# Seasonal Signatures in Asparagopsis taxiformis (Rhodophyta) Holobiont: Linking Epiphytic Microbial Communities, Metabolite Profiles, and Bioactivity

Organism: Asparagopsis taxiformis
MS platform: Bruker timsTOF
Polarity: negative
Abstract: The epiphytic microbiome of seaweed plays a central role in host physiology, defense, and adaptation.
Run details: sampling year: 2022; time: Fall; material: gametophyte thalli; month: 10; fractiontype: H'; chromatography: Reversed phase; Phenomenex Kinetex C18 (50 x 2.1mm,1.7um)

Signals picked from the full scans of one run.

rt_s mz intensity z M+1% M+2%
288 182.9890 1.5e3 - - -
290 500.8167 1.2e3 - - -
291 253.1456 1.8e3 - - -
291 136.0404 1.7e3 - - -
292 209.1552 1.6e3 - - -
293 238.8862 1.5e3 - - -
294 502.7327 1.5e3 - - -
294 500.7351 1.2e3 - - -
295 310.8784 1.5e3 - - -
295 533.0803 1.4e3 - - -
296 156.0671 3.9e3 - - -
297 144.9651 1.6e3 - - -
299 244.9064 1.3e3 - - -
303 190.8990 1.6e3 - - -
303 181.1350 1.4e3 - - -
304 402.8341 2.2e3 - - -
304 192.8969 1.8e3 - - -
305 329.2339 2.3e3 - - -
306 472.7709 2.4e3 - - -
306 474.7687 1.9e3 - - -
307 460.6314 3.9e3 - - -
307 462.6329 2.3e3 - - -
307 204.9137 2.1e3 - - -
308 238.8859 2.0e3 - - -
308 313.1206 1.8e3 - - -
308 190.0508 1.7e3 - - -
308 299.0449 1.7e3 - - -
311 158.9493 3.4e3 - - -
311 418.7193 3.4e3 - - -
311 248.7562 3.2e3 - - -
312 254.7500 2.4e3 - - -
312 306.8980 1.2e3 - - -
315 456.6321 2.4e3 - - -
315 349.2028 1.3e3 - - -
316 458.6321 3.5e3 - - -
316 454.6778 1.6e3 - - -
316 440.8602 1.1e3 - - -
317 360.7365 2.0e3 - - -
318 219.0698 3.1e3 - - -
318 462.6704 1.7e3 - - -
318 301.0529 1.4e3 - - -
319 261.0601 2.7e3 - - -
319 182.9891 1.1e3 - - -
320 221.0675 3.3e3 - - -
321 240.0795 3.2e3 - - -
321 550.5661 2.3e3 - - -
321 548.5674 1.6e3 - - -
323 315.1356 2.2e3 - - -
323 241.0754 1.7e3 - - -
325 546.1130 3.0e3 - - -
325 498.1271 2.5e3 - - -
325 480.1750 1.9e3 - - -
325 341.2346 1.1e3 - - -
326 504.6624 2.8e3 - - -
326 500.1249 2.8e3 - - -
326 506.6609 2.6e3 - - -
329 345.1462 4.0e3 - - -
329 355.1506 2.7e3 - - -
329 311.1875 1.7e3 - - -
329 372.6738 1.1e3 - - -
331 343.2498 2.9e3 - - -
331 164.0721 2.1e3 - - -
331 644.5078 1.2e3 - - -
332 309.1714 2.9e3 - - -
332 170.8454 1.6e3 - - -
333 642.5083 1.5e3 - - -
333 160.8434 1.2e3 - - -
334 498.6869 2.2e3 - - -
334 640.5110 1.3e3 - - -
335 500.6847 3.2e3 - - -
335 502.6830 2.5e3 - - -
335 140.9784 2.3e3 - - -
335 174.8412 1.7e3 - - -
335 166.9579 1.5e3 - - -
338 223.1014 4.0e3 - - -
341 440.8611 1.4e3 - - -
342 233.0859 2.1e3 - - -
342 100.9858 2.0e3 - - -
343 239.1296 3.2e3 - - -
343 546.6731 1.4e3 - - -
345 327.1360 1.6e3 - - -
346 538.5828 3.5e3 - - -
346 542.5793 3.4e3 - - -
346 465.8253 1.6e3 - - -
349 265.1813 2.5e3 - - -
350 267.1611 3.7e3 - - -
351 400.8687 3.0e3 - - -
351 312.9149 2.5e3 - - -
351 263.1651 1.4e3 - - -
352 350.8708 1.4e3 - - -
353 162.9603 2.2e3 - - -
355 500.6846 2.0e3 - - -
356 473.8716 3.8e3 - - -
357 248.0813 2.2e3 - - -
357 497.1681 1.9e3 - - -
358 339.2185 1.5e3 - - -
358 144.9650 1.5e3 - - -
361 170.8452 1.3e3 - - -
362 440.8613 1.3e3 - - -
362 288.8871 1.1e3 - - -
363 239.1289 3.0e3 - - -
363 526.5554 2.2e3 - - -
363 528.5525 2.1e3 - - -
363 184.8232 1.9e3 - - -
363 269.1222 1.8e3 - - -
363 249.1167 1.7e3 - - -
364 245.1553 1.3e3 - - -
365 337.2388 2.5e3 - - -
366 724.5018 2.1e3 - - -
366 263.1659 1.8e3 - - -
367 209.1548 2.0e3 - - -
368 732.9395 2.1e3 - - -
368 218.9309 2.1e3 - - -
368 336.2268 2.0e3 - - -
369 311.2233 2.8e3 - - -
370 313.2388 2.1e3 - - -
371 312.8228 1.3e3 - - -
372 555.0276 2.3e3 - - -
374 230.8115 2.8e3 - - -
374 318.7437 2.7e3 - - -
374 365.1640 1.5e3 - - -
375 265.1815 3.6e3 - - -
375 251.1324 3.5e3 - - -
375 301.2390 1.9e3 - - -
375 244.9061 1.6e3 - - -
375 170.8450 1.4e3 - - -
377 352.2134 3.2e3 - - -
378 262.8214 1.7e3 - - -
379 712.5139 2.0e3 - - -
379 285.9275 1.8e3 - - -
380 456.6403 3.4e3 - - -
380 458.6375 2.4e3 - - -
380 252.7523 2.3e3 - - -
380 250.7538 2.2e3 - - -
380 454.6423 2.2e3 - - -
380 333.2074 1.4e3 - - -
383 315.2547 2.7e3 - - -
383 232.0441 2.4e3 - - -
383 259.1919 2.1e3 - - -
384 228.8135 3.2e3 - - -
385 351.2189 1.7e3 - - -
386 241.2176 2.0e3 - - -
388 656.5253 3.1e3 - - -
388 655.3009 2.6e3 - - -
388 415.0754 2.1e3 - - -
388 374.1689 1.8e3 - - -
389 716.9451 3.5e3 - - -
390 267.1968 3.0e3 - - -
390 293.2125 2.4e3 - - -
390 670.9576 2.1e3 - - -
390 629.1841 1.4e3 - - -
390 184.8234 1.3e3 - - -
391 668.9600 2.3e3 - - -
393 662.6165 2.3e3 - - -
394 185.1547 2.9e3 - - -
394 452.9952 2.3e3 - - -
396 527.2537 3.5e3 - - -
396 317.2127 3.2e3 - - -
396 262.8220 1.3e3 - - -
398 312.8235 1.4e3 - - -
399 513.0780 2.8e3 - - -
399 367.2165 2.5e3 - - -
399 115.0401 2.2e3 - - -
399 443.1109 1.4e3 - - -
400 279.1967 2.7e3 - - -
400 629.4711 2.4e3 - - -
400 337.1460 2.2e3 - - -
400 264.8192 1.2e3 - - -
403 162.9604 1.5e3 - - -
404 522.9801 3.4e3 - - -
404 247.1707 1.9e3 - - -
405 323.1690 1.4e3 - - -
406 555.0279 1.8e3 - - -
407 267.1969 2.0e3 - - -
408 269.1332 3.1e3 - - -
408 750.9057 2.1e3 - - -
408 431.1453 1.6e3 - - -
410 167.1443 3.4e3 - - -
410 701.3429 3.1e3 - - -
410 591.0484 1.8e3 - - -
410 100.9857 1.4e3 - - -
411 471.1413 2.2e3 - - -
411 449.1592 1.6e3 - - -
412 365.1755 3.5e3 - - -
413 457.1262 4.0e3 - - -
413 270.1409 4.0e3 - - -
413 435.1439 3.6e3 - - -
413 369.1713 2.0e3 - - -
415 545.2968 3.3e3 - - -
416 351.2216 3.5e3 - - -
416 227.2019 3.2e3 - - -
419 699.3274 2.9e3 - - -
420 599.2490 3.3e3 - - -
420 188.1114 1.4e3 - - -
422 274.1820 1.5e3 - - -
422 681.2149 1.4e3 - - -
423 329.2702 3.3e3 - - -
423 317.2127 3.2e3 - - -
424 277.1489 4.1e3 - - -
424 397.1254 3.6e3 - - -
424 281.2126 3.1e3 - - -
426 384.8772 4.0e3 - - -
426 725.3432 3.8e3 - - -
426 661.3811 2.3e3 - - -
426 284.1564 1.5e3 - - -
428 471.1408 3.2e3 - - -
428 449.1592 2.9e3 - - -
428 383.1869 1.7e3 - - -
428 714.9289 1.6e3 - - -
429 340.2865 3.3e3 - - -
429 603.0484 1.9e3 - - -
429 842.8432 1.1e3 - - -
431 467.1071 3.4e3 - - -
431 547.3128 1.3e3 - - -
432 487.2911 2.2e3 - - -
433 685.3807 3.8e3 - - -
433 351.2182 3.6e3 - - -
433 197.1551 3.4e3 - - -
433 140.9784 1.2e3 - - -
436 287.2234 3.6e3 - - -
436 459.2762 1.8e3 - - -
437 353.2164 3.1e3 - - -
438 411.2755 2.6e3 - - -
440 320.2335 1.3e3 - - -
441 707.3328 2.4e3 - - -
442 668.9324 3.6e3 - - -
442 768.8744 3.1e3 - - -
442 529.7997 1.3e3 - - -
444 581.3105 2.6e3 - - -
444 283.2281 2.5e3 - - -
444 675.3583 2.3e3 - - -
444 485.1570 1.4e3 - - -
445 461.1743 3.9e3 - - -
445 683.3325 3.3e3 - - -
445 459.1760 2.9e3 - - -
445 734.9118 2.1e3 - - -
445 608.9956 2.0e3 - - -
446 299.2022 1.7e3 - - -
447 723.3633 2.3e3 - - -
447 463.2918 2.1e3 - - -
447 445.1237 2.0e3 - - -
447 523.3128 1.7e3 - - -
448 595.0458 3.5e3 - - -
448 699.3643 3.3e3 - - -
448 457.7413 3.2e3 - - -
448 307.2286 3.1e3 - - -
448 469.1227 1.8e3 - - -
449 537.3078 3.5e3 - - -
449 447.1417 3.0e3 - - -
449 597.3287 2.5e3 - - -
449 367.2318 2.4e3 - - -
451 243.1971 2.9e3 - - -
451 353.2341 1.7e3 - - -
451 443.1423 1.3e3 - - -
452 461.2920 4.1e3 - - -
452 631.3258 3.0e3 - - -
452 253.2178 2.1e3 - - -
452 333.2209 1.4e3 - - -
453 354.3022 3.7e3 - - -
453 645.3426 2.3e3 - - -
454 675.0123 2.6e3 - - -
458 377.1702 2.3e3 - - -
458 379.1686 2.1e3 - - -
459 339.2545 4.0e3 - - -
459 647.3590 1.9e3 - - -
460 144.9649 1.5e3 - - -
463 543.8150 1.5e3 - - -
464 347.2625 2.8e3 - - -
464 463.3074 2.0e3 - - -
465 469.2852 2.9e3 - - -
465 665.3562 2.2e3 - - -
465 539.3238 1.7e3 - - -
466 623.4170 3.7e3 - - -
466 332.1747 2.0e3 - - -
468 714.9296 2.4e3 - - -
468 750.9062 1.3e3 - - -
468 555.1618 1.2e3 - - -
469 263.1655 2.9e3 - - -
470 671.0001 3.3e3 - - -
470 413.2914 2.8e3 - - -
470 471.7572 1.8e3 - - -
470 174.8411 1.6e3 - - -
471 425.1565 3.8e3 - - -
471 811.4338 3.7e3 - - -
471 447.1383 3.6e3 - - -
471 751.4122 3.0e3 - - -
471 609.0149 1.7e3 - - -
472 351.2179 2.4e3 - - -
472 264.8196 1.4e3 - - -
473 262.8217 1.3e3 - - -
474 391.2497 3.2e3 - - -
474 603.3394 2.7e3 - - -
475 887.4835 2.0e3 - - -
478 172.9109 2.1e3 - - -
479 619.2356 3.6e3 - - -
479 621.2133 1.9e3 - - -
479 367.1630 1.5e3 - - -
481 267.1944 3.6e3 - - -
481 383.1751 2.9e3 - - -
481 253.0935 2.1e3 - - -
481 557.8301 2.0e3 - - -
486 443.3017 2.8e3 - - -
486 353.2335 2.0e3 - - -
487 393.2655 2.9e3 - - -
487 661.3813 2.7e3 - - -
487 619.3704 2.5e3 - - -
487 341.2699 2.3e3 - - -
487 485.7728 2.2e3 - - -
488 527.8199 1.4e3 - - -
489 863.4654 3.9e3 1 48 -
489 265.2178 3.3e3 - - -
489 803.4441 2.7e3 - - -
490 903.5129 1.5e3 - - -
491 597.0156 1.6e3 - - -
492 683.2856 2.1e3 - - -
492 170.8452 1.9e3 - - -
493 493.3000 3.9e3 - - -
493 681.3629 2.6e3 - - -
495 481.3000 3.7e3 - - -
495 705.4082 3.1e3 - - -
495 691.3934 1.9e3 - - -
496 293.2108 2.1e3 - - -
496 335.2608 1.7e3 - - -
497 321.2058 2.8e3 - - -
497 221.1549 1.5e3 - - -
500 439.3219 2.1e3 - - -
500 673.3816 1.9e3 - - -
500 571.8461 1.7e3 - - -
501 463.0912 2.0e3 - - -
501 236.1057 1.5e3 - - -
502 459.2764 3.8e3 - - -
502 433.3325 2.1e3 - - -
504 443.1419 2.1e3 - - -
505 461.1565 1.6e3 - - -
506 872.4910 1.4e3 - - -
507 351.0261 2.8e3 - - -
509 732.8957 1.8e3 - - -
509 507.3158 1.8e3 - - -
510 547.4228 2.7e3 - - -
510 860.8080 1.7e3 - - -
513 541.8351 1.1e3 - - -
514 585.4393 3.8e3 - - -
514 343.2680 2.0e3 - - -
516 643.3709 2.6e3 - - -
516 779.4611 1.5e3 - - -
517 307.1961 3.8e3 - - -
517 288.7792 3.7e3 - - -
517 341.3069 3.3e3 - - -
517 433.3330 3.1e3 - - -
517 262.8217 1.7e3 - - -
518 427.3804 3.6e3 - - -
518 393.3021 3.6e3 - - -
518 585.8614 1.8e3 - - -
519 297.2443 1.6e3 - - -
519 365.2197 1.4e3 - - -
519 479.3384 1.4e3 - - -
522 871.4895 3.3e3 1 57 -
522 615.3757 2.3e3 - - -
522 555.8507 1.4e3 - - -
524 337.2756 3.3e3 - - -
524 853.4794 2.8e3 - - -
524 907.3746 2.5e3 - - -
525 576.4312 3.5e3 - - -
525 781.4686 2.4e3 - - -
525 597.5295 1.5e3 - - -
526 665.3767 2.0e3 - - -
526 397.2755 2.0e3 - - -
526 264.8199 1.7e3 - - -
526 1013.4173 1.3e3 - - -
528 535.1782 1.6e3 - - -
530 403.2892 3.0e3 - - -
530 350.3068 2.9e3 - - -
530 467.2327 2.7e3 - - -
531 451.3257 4.0e3 - - -
531 428.3385 3.7e3 - - -
531 414.3231 2.0e3 - - -
531 221.1551 1.3e3 - - -
531 368.3183 1.2e3 - - -
533 677.3675 3.4e3 - - -
533 411.2554 2.7e3 - - -
533 294.1807 1.1e3 - - -
535 943.3755 3.3e3 - - -
537 527.8196 2.3e3 - - -
537 423.0277 1.4e3 - - -
539 937.4186 3.8e3 1 51 -
539 377.2493 2.5e3 - - -
539 489.1901 1.5e3 - - -
539 487.1924 1.2e3 - - -
540 857.5039 3.0e3 1 44 -
542 427.1142 3.4e3 - - -
542 899.5213 1.9e3 - - -
542 221.0676 1.4e3 - - -
542 425.1856 1.3e3 - - -
542 739.2298 1.3e3 - - -
544 672.2940 3.6e3 1 36 -
546 411.1701 2.3e3 - - -
546 925.3006 2.0e3 - - -
548 923.3031 3.1e3 - - -
548 476.2763 1.8e3 - - -
550 945.3901 2.4e3 - - -
